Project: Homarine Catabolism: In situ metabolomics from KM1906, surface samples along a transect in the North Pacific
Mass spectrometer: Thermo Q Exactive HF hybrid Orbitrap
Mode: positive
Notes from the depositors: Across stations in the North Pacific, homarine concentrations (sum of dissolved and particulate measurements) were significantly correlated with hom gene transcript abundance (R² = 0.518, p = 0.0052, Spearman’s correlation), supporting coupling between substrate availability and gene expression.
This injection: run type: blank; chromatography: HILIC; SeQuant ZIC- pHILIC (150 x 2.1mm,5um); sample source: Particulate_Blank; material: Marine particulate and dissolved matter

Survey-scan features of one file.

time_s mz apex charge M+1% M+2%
417 329.280 5.9e4 - - -
417 125.108 5.8e4 - - -
417 95.049 4.3e4 - - -
417 159.030 3.1e4 - - -
418 85.336 4.9e4 - - -
418 76.076 4.6e4 - - -
418 84.930 4.6e4 - - -
418 236.113 4.4e4 - - -
418 195.088 4.1e4 - - -
418 273.127 3.6e4 - - -
418 90.526 2.8e4 - - -
419 99.038 7.0e4 - - -
419 109.102 4.0e4 - - -
419 199.042 3.5e4 - - -
419 412.087 3.5e4 - - -
419 87.056 3.4e4 - - -
419 133.134 2.5e4 - - -
420 175.102 5.2e4 - - -
420 153.074 4.0e4 - - -
421 172.097 4.4e4 - - -
422 87.137 8.9e4 - - -
422 158.075 3.4e4 - - -
423 89.060 5.0e4 - - -
423 330.264 4.0e4 - - -
423 420.241 2.6e4 - - -
423 165.139 2.4e4 - - -
424 367.029 9.0e4 - - -
424 116.045 5.5e4 - - -
424 158.986 3.0e4 - - -
424 167.047 2.8e4 - - -
424 101.026 2.5e4 - - -
425 232.092 5.8e4 - - -
425 215.088 3.5e4 - - -
425 73.066 3.3e4 - - -
425 93.045 3.6e4 - - -
426 396.037 4.1e4 - - -
427 228.232 3.6e4 - - -
427 340.349 3.2e4 - - -
427 158.118 3.2e4 - - -
427 198.128 3.0e4 - - -
